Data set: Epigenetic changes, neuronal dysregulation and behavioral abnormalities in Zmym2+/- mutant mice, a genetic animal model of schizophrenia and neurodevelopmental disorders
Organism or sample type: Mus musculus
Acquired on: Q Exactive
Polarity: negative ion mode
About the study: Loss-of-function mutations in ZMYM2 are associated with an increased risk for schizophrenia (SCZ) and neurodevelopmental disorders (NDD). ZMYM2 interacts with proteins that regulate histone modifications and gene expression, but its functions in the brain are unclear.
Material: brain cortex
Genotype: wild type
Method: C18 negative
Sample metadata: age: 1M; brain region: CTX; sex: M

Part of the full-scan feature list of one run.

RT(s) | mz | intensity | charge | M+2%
59 | 417.856 | 3.4e5 | - | -
59 | 414.858 | 2.8e5 | - | -
59 | 128.038 | 2.5e5 | - | -
59 | 182.977 | 2.5e5 | - | -
59 | 129.472 | 2.3e5 | - | -
59 | 207.014 | 2.0e6 | 1 | -
59 | 348.970 | 1.1e6 | - | -
59 | 434.864 | 1.0e6 | - | -
59 | 316.080 | 7.1e5 | - | -
59 | 333.049 | 5.9e5 | - | -
59 | 506.884 | 5.3e5 | - | -
59 | 458.947 | 5.1e5 | - | -
59 | 288.940 | 3.6e5 | - | -
59 | 210.007 | 3.5e5 | - | -
59 | 232.902 | 3.2e5 | - | -
59 | 554.028 | 3.0e5 | - | -
59 | 518.967 | 3.0e5 | - | -
59 | 300.040 | 2.8e5 | - | -
59 | 385.020 | 2.4e5 | - | -
59 | 135.895 | 5.0e5 | - | -
59 | 286.971 | 4.0e5 | - | -
59 | 294.989 | 2.4e5 | - | -
59 | 391.976 | 8.0e5 | - | -
59 | 407.941 | 5.7e5 | - | -
59 | 310.978 | 5.5e5 | - | -
59 | 511.935 | 3.8e5 | - | -
60 | 371.070 | 1.5e6 | 1 | -
60 | 366.020 | 8.2e5 | - | -
60 | 336.887 | 7.2e5 | - | -
60 | 309.964 | 3.8e5 | - | -
60 | 316.980 | 3.6e5 | - | -
60 | 221.834 | 2.8e5 | - | -
60 | 233.996 | 2.7e5 | - | -
60 | 426.042 | 2.6e5 | - | -
60 | 382.999 | 2.6e5 | - | -
60 | 318.876 | 2.4e5 | - | -
60 | 293.990 | 7.3e5 | - | -
60 | 231.999 | 5.7e5 | - | -
60 | 413.958 | 5.0e5 | - | -
60 | 156.925 | 4.6e5 | - | -
60 | 388.049 | 3.7e5 | - | -
60 | 247.964 | 3.0e5 | - | -
60 | 196.022 | 2.9e5 | - | -
60 | 250.859 | 2.6e5 | - | -
60 | 154.928 | 1.3e6 | - | -
60 | 94.925 | 4.6e5 | - | -
60 | 315.981 | 4.3e5 | - | -
60 | 186.865 | 3.7e5 | - | -
60 | 286.018 | 2.9e5 | - | -
60 | 491.028 | 2.5e5 | - | -
60 | 198.924 | 2.4e5 | - | -
60 | 247.994 | 2.2e5 | - | -
61 | 125.873 | 4.6e5 | - | -
61 | 279.907 | 2.5e5 | - | -
61 | 206.869 | 2.5e5 | - | -
61 | 260.924 | 2.2e5 | - | -
61 | 325.065 | 9.4e5 | - | -
61 | 92.928 | 6.3e5 | - | -
61 | 127.870 | 3.2e5 | - | -
61 | 201.802 | 3.2e5 | - | -
61 | 336.878 | 2.7e5 | - | -
61 | 160.842 | 2.7e5 | - | -
62 | 146.983 | 4.4e5 | - | -
62 | 208.983 | 4.4e5 | - | -
62 | 726.032 | 2.3e5 | - | -
62 | 208.947 | 2.9e5 | - | -
63 | 133.014 | 2.2e6 | - | -
63 | 174.947 | 2.4e5 | - | -
63 | 382.100 | 5.0e5 | 1 | -
63 | 202.072 | 2.6e5 | - | -
63 | 164.071 | 2.2e6 | 1 | -
63 | 116.928 | 1.3e6 | - | -
63 | 259.129 | 2.8e5 | - | -
63 | 140.012 | 2.4e5 | - | -
64 | 203.082 | 1.3e6 | 1 | -
64 | 117.019 | 7.5e5 | - | -
64 | 103.040 | 5.2e5 | - | -
64 | 131.035 | 2.5e5 | - | -
64 | 134.895 | 1.3e6 | - | -
64 | 115.004 | 1.3e6 | - | -
65 | 164.927 | 3.2e5 | - | -
65 | 255.822 | 2.7e5 | - | -
65 | 257.819 | 2.7e5 | - | -
65 | 119.947 | 2.8e5 | - | -
66 | 88.988 | 9.2e5 | - | -
66 | 604.069 | 4.5e5 | - | -
68 | 357.089 | 1.4e6 | 1 | 5
68 | 302.533 | 6.9e5 | - | -
68 | 565.047 | 1.9e6 | 1 | -
68 | 88.988 | 1.1e6 | - | -
69 | 628.055 | 7.6e5 | - | -
69 | 164.957 | 4.4e5 | - | -
69 | 181.947 | 2.3e5 | - | -
69 | 588.074 | 4.1e5 | 1 | -
70 | 181.050 | 7.6e5 | 1 | -
70 | 138.980 | 4.3e5 | - | -
71 | 88.988 | 9.7e5 | - | -
71 | 138.980 | 4.0e5 | - | -
71 | 535.036 | 2.6e5 | - | -
72 | 88.988 | 9.6e5 | - | -
72 | 140.986 | 7.2e5 | - | -
73 | 88.988 | 8.7e5 | - | -
73 | 360.970 | 5.5e5 | - | -
75 | 140.986 | 6.7e5 | - | -
76 | 122.976 | 7.1e5 | - | -
76 | 173.965 | 2.6e5 | - | -
77 | 140.986 | 7.0e5 | - | -
77 | 784.150 | 3.7e5 | - | -
77 | 146.962 | 3.0e5 | - | -
79 | 117.056 | 8.0e5 | - | -
79 | 190.054 | 2.5e5 | - | -
80 | 140.986 | 7.3e5 | - | -
81 | 140.986 | 6.8e5 | - | -
82 | 163.986 | 6.7e5 | 2 | -
84 | 140.986 | 7.2e5 | 1 | -
84 | 156.996 | 2.5e5 | - | -
84 | 146.962 | 3.2e5 | - | -
85 | 455.097 | 2.7e5 | 1 | -
87 | 160.040 | 3.6e5 | - | -
88 | 140.986 | 7.1e5 | - | -
90 | 78.959 | 1.6e6 | - | -
90 | 140.986 | 7.9e5 | - | -
94 | 98.956 | 9.9e5 | - | -
95 | 98.956 | 9.8e5 | - | -
95 | 88.988 | 9.8e5 | - | -
95 | 129.976 | 4.2e5 | - | -
95 | 116.928 | 1.7e6 | - | -
95 | 103.920 | 5.6e5 | - | -
95 | 87.925 | 5.5e5 | - | -
95 | 216.909 | 2.9e5 | - | -
95 | 162.893 | 2.4e5 | - | -
96 | 146.962 | 3.4e5 | - | -
96 | 122.976 | 7.2e5 | - | -
99 | 140.986 | 7.9e5 | - | -
99 | 88.988 | 9.8e5 | - | -
99 | 146.962 | 3.6e5 | - | -
105 | 103.920 | 4.6e5 | - | -
106 | 88.988 | 8.1e5 | - | -
106 | 140.986 | 7.0e5 | - | -
107 | 78.959 | 1.0e6 | - | -
109 | 140.986 | 6.7e5 | - | -
109 | 96.967 | 6.1e5 | - | -
110 | 140.986 | 6.4e5 | - | -
112 | 78.959 | 8.9e5 | - | -
112 | 103.920 | 4.8e5 | - | -
115 | 78.959 | 8.8e5 | - | -
115 | 103.920 | 5.2e5 | - | -
116 | 129.976 | 4.0e5 | - | -
116 | 117.019 | 3.4e5 | - | -
117 | 140.986 | 7.3e5 | - | -
117 | 103.920 | 5.3e5 | - | -
119 | 78.959 | 9.2e5 | - | -
119 | 88.988 | 9.4e5 | - | -
119 | 129.976 | 4.0e5 | - | -
119 | 98.956 | 9.2e5 | - | -
119 | 103.920 | 5.3e5 | - | -
120 | 87.925 | 5.4e5 | - | -
121 | 146.962 | 3.2e5 | - | -
122 | 140.986 | 7.0e5 | - | -
122 | 103.920 | 5.3e5 | - | -
125 | 103.920 | 5.3e5 | - | -
125 | 88.988 | 9.1e5 | - | -
125 | 78.959 | 7.7e5 | - | -
125 | 146.962 | 3.6e5 | - | -
126 | 88.988 | 9.1e5 | - | -
128 | 89.024 | 1.3e6 | - | -
130 | 88.988 | 8.0e5 | - | -
131 | 146.962 | 3.5e5 | - | -
132 | 88.988 | 8.2e5 | - | -
134 | 89.024 | 1.4e6 | - | -
134 | 98.956 | 9.4e5 | - | -
134 | 103.920 | 5.5e5 | - | -
134 | 87.925 | 5.4e5 | - | -
134 | 146.962 | 3.6e5 | - | -
135 | 88.988 | 9.6e5 | - | -
135 | 140.986 | 7.5e5 | - | -
135 | 103.920 | 6.0e5 | - | -
135 | 129.976 | 4.2e5 | - | -
135 | 146.962 | 3.8e5 | - | -
137 | 88.988 | 8.8e5 | - | -
138 | 98.956 | 8.7e5 | - | -
140 | 140.986 | 6.7e5 | - | -
142 | 78.959 | 6.7e5 | - | -
142 | 103.920 | 5.3e5 | - | -
142 | 98.956 | 9.5e5 | - | -
143 | 89.024 | 1.3e6 | - | -
143 | 146.962 | 3.4e5 | - | -
144 | 88.988 | 9.0e5 | - | -
144 | 98.956 | 8.6e5 | - | -
144 | 78.959 | 6.1e5 | - | -
146 | 140.986 | 7.5e5 | 1 | -
147 | 103.920 | 5.4e5 | - | -
150 | 129.976 | 4.0e5 | - | -
150 | 89.024 | 1.3e6 | - | -
150 | 146.962 | 3.4e5 | - | -
151 | 87.925 | 5.3e5 | - | -
151 | 98.956 | 8.7e5 | - | -
153 | 146.962 | 3.8e5 | - | -
155 | 103.920 | 5.5e5 | - | -
155 | 129.976 | 4.0e5 | - | -
155 | 78.959 | 5.9e5 | - | -
156 | 88.988 | 8.8e5 | - | -
156 | 140.986 | 7.3e5 | - | -
156 | 146.962 | 3.4e5 | - | -
157 | 78.959 | 5.4e5 | - | -
158 | 78.959 | 5.6e5 | - | -
160 | 140.986 | 6.8e5 | - | -
160 | 146.962 | 3.5e5 | - | -
161 | 78.959 | 5.7e5 | - | -
163 | 98.956 | 8.6e5 | - | -
164 | 103.920 | 5.8e5 | - | -
164 | 129.976 | 4.1e5 | - | -
164 | 140.986 | 6.7e5 | - | -
164 | 146.962 | 3.5e5 | - | -
166 | 98.956 | 9.2e5 | - | -
166 | 103.920 | 5.5e5 | - | -
166 | 78.959 | 5.3e5 | - | -
166 | 140.986 | 7.0e5 | - | -
166 | 146.962 | 3.5e5 | - | -
167 | 87.925 | 5.3e5 | - | -
167 | 129.976 | 3.5e5 | - | -
168 | 103.920 | 5.1e5 | - | -
168 | 78.959 | 4.9e5 | - | -
168 | 171.066 | 2.7e5 | - | -
169 | 103.920 | 5.3e5 | - | -
170 | 140.986 | 7.1e5 | - | -
170 | 103.920 | 5.3e5 | - | -
170 | 129.976 | 3.8e5 | - | -
171 | 103.920 | 4.8e5 | - | -
172 | 146.962 | 3.5e5 | - | -
172 | 103.920 | 4.9e5 | - | -
172 | 129.976 | 3.6e5 | - | -
174 | 140.986 | 7.3e5 | - | -
174 | 122.976 | 6.6e5 | - | -
174 | 103.920 | 5.3e5 | - | -
175 | 98.956 | 9.5e5 | - | -
175 | 88.988 | 9.5e5 | 1 | -
175 | 103.920 | 5.6e5 | - | -
175 | 87.925 | 5.5e5 | - | -
175 | 129.976 | 4.2e5 | - | -
177 | 78.959 | 4.9e5 | - | -
177 | 146.962 | 3.6e5 | - | -
178 | 140.986 | 7.0e5 | - | -
180 | 103.920 | 5.2e5 | - | -
180 | 140.986 | 6.8e5 | - | -
180 | 146.962 | 3.5e5 | - | -
183 | 103.920 | 5.5e5 | - | -
183 | 78.959 | 4.5e5 | - | -
184 | 140.986 | 7.0e5 | - | -
185 | 78.959 | 4.6e5 | - | -
186 | 103.920 | 5.5e5 | - | -
186 | 78.959 | 4.5e5 | - | -
186 | 129.976 | 4.0e5 | - | -
186 | 146.962 | 3.6e5 | - | -
188 | 140.986 | 7.3e5 | - | -
188 | 78.959 | 4.9e5 | - | -
189 | 146.962 | 3.4e5 | - | -
190 | 78.959 | 4.4e5 | - | -
190 | 140.986 | 7.3e5 | - | -
190 | 87.925 | 4.9e5 | - | -
192 | 78.959 | 4.2e5 | - | -
195 | 180.912 | 5.1e5 | - | -
195 | 118.942 | 3.3e5 | - | -
195 | 152.917 | 2.4e5 | - | -
195 | 172.991 | 2.2e6 | - | -
195 | 116.928 | 1.9e6 | - | -
195 | 122.976 | 6.9e5 | - | -
195 | 78.959 | 5.0e5 | - | -
195 | 146.962 | 4.0e5 | - | -
195 | 98.956 | 9.3e5 | - | -
195 | 88.988 | 8.7e5 | - | -
195 | 103.920 | 5.7e5 | - | -
195 | 129.976 | 4.2e5 | - | -
195 | 183.913 | 2.2e5 | - | -
196 | 140.986 | 7.2e5 | - | -
196 | 186.929 | 2.9e5 | - | -
196 | 117.019 | 3.5e5 | - | -
197 | 78.959 | 4.5e5 | - | -
198 | 146.962 | 3.6e5 | - | -
198 | 87.925 | 5.5e5 | - | -
199 | 98.956 | 9.4e5 | - | -
203 | 140.986 | 7.2e5 | - | -
203 | 103.920 | 5.3e5 | - | -
203 | 87.925 | 5.1e5 | - | -
203 | 78.959 | 4.0e5 | - | -
204 | 88.988 | 8.5e5 | - | -
205 | 98.956 | 8.9e5 | - | -
205 | 140.986 | 7.0e5 | 1 | -
205 | 103.920 | 5.2e5 | - | -
205 | 78.959 | 4.6e5 | - | -
205 | 129.976 | 4.2e5 | - | -
205 | 146.962 | 3.7e5 | - | -
206 | 78.959 | 4.1e5 | - | -
206 | 117.019 | 3.2e5 | - | -
206 | 87.925 | 5.3e5 | - | -
207 | 98.956 | 8.7e5 | - | -
207 | 88.988 | 8.6e5 | - | -
209 | 140.986 | 7.3e5 | - | -
209 | 103.920 | 5.3e5 | - | -
209 | 146.962 | 3.7e5 | - | -
210 | 129.976 | 3.9e5 | - | -
213 | 88.988 | 9.2e5 | - | -
213 | 98.956 | 9.1e5 | - | -
213 | 87.925 | 5.3e5 | - | -
213 | 164.947 | 3.5e5 | - | -
214 | 103.920 | 5.3e5 | - | -
214 | 140.986 | 7.2e5 | - | -
214 | 87.925 | 5.0e5 | - | -
214 | 129.976 | 4.3e5 | - | -
215 | 146.962 | 3.7e5 | - | -
215 | 87.925 | 5.2e5 | - | -
217 | 129.976 | 4.4e5 | - | -
217 | 146.962 | 4.2e5 | - | -
217 | 78.959 | 4.2e5 | - | -
217 | 98.956 | 9.4e5 | - | -
218 | 140.986 | 7.2e5 | - | -
218 | 122.976 | 7.1e5 | - | -
218 | 181.937 | 3.5e5 | - | -
219 | 103.920 | 5.5e5 | - | -
221 | 87.925 | 5.2e5 | - | -
222 | 140.986 | 7.2e5 | - | -
223 | 88.988 | 8.9e5 | - | -
223 | 103.920 | 5.3e5 | - | -
224 | 89.024 | 1.2e6 | - | -
224 | 140.986 | 6.6e5 | - | -
225 | 146.962 | 3.7e5 | - | -
226 | 129.976 | 4.1e5 | - | -
226 | 146.962 | 3.5e5 | - | -
226 | 78.959 | 4.1e5 | - | -
227 | 88.988 | 8.6e5 | - | -
227 | 103.920 | 5.6e5 | - | -
227 | 129.976 | 3.9e5 | - | -
228 | 117.019 | 3.2e5 | - | -
228 | 87.925 | 5.1e5 | - | -
228 | 205.915 | 2.3e5 | - | -
228 | 248.900 | 2.5e5 | - | -
229 | 208.937 | 4.8e5 | - | -
229 | 140.986 | 7.2e5 | - | -
229 | 103.920 | 5.7e5 | - | -
230 | 140.986 | 7.5e5 | - | -
231 | 140.986 | 7.0e5 | - | -
231 | 146.962 | 3.8e5 | - | -
231 | 103.920 | 5.6e5 | - | -
232 | 88.988 | 8.1e5 | - | -
233 | 103.920 | 5.1e5 | - | -
234 | 129.976 | 4.0e5 | - | -
234 | 88.988 | 8.9e5 | - | -
234 | 140.986 | 7.0e5 | - | -
235 | 88.988 | 8.3e5 | - | -
235 | 146.962 | 3.6e5 | - | -
238 | 87.925 | 5.0e5 | - | -
238 | 129.976 | 3.9e5 | - | -
238 | 117.019 | 3.3e5 | - | -
239 | 146.962 | 3.7e5 | - | -
240 | 172.991 | 2.0e6 | - | -
240 | 98.956 | 9.5e5 | - | -
240 | 88.988 | 9.3e5 | 1 | -
240 | 140.986 | 7.5e5 | - | -
240 | 103.920 | 5.6e5 | - | -
241 | 117.019 | 3.0e5 | - | -
241 | 103.920 | 4.8e5 | - | -
242 | 88.988 | 8.4e5 | - | -
242 | 103.920 | 5.2e5 | - | -
242 | 146.962 | 3.8e5 | - | -
242 | 129.976 | 3.7e5 | - | -
244 | 103.920 | 5.1e5 | - | -
244 | 146.962 | 3.6e5 | - | -
244 | 98.956 | 9.2e5 | - | -
245 | 103.920 | 5.5e5 | - | -
245 | 129.976 | 4.2e5 | - | -
246 | 88.988 | 9.2e5 | - | -
246 | 98.956 | 9.4e5 | - | -
247 | 103.920 | 4.9e5 | - | -
247 | 98.956 | 8.6e5 | - | -
248 | 103.920 | 5.1e5 | - | -
248 | 129.976 | 4.1e5 | - | -
249 | 89.024 | 1.2e6 | - | -
249 | 129.976 | 4.0e5 | - | -
250 | 88.988 | 8.8e5 | - | -
252 | 87.925 | 5.4e5 | - | -
252 | 129.976 | 4.3e5 | - | -
252 | 78.959 | 4.1e5 | - | -
252 | 117.019 | 3.2e5 | - | -
252 | 103.920 | 5.1e5 | - | -
252 | 146.962 | 3.4e5 | - | -
252 | 88.988 | 8.0e5 | - | -
254 | 98.956 | 9.4e5 | - | -
254 | 140.986 | 7.3e5 | - | -
254 | 103.920 | 5.1e5 | - | -
254 | 78.959 | 3.8e5 | - | -
254 | 88.988 | 8.7e5 | - | -
254 | 72.993 | 3.1e5 | - | -
255 | 88.988 | 8.8e5 | - | -
256 | 146.962 | 3.7e5 | - | -
257 | 98.956 | 8.5e5 | - | -
258 | 87.925 | 5.2e5 | - | -
258 | 129.976 | 4.2e5 | - | -
258 | 103.920 | 5.5e5 | - | -
258 | 146.962 | 3.6e5 | - | -
260 | 140.986 | 7.3e5 | - | -
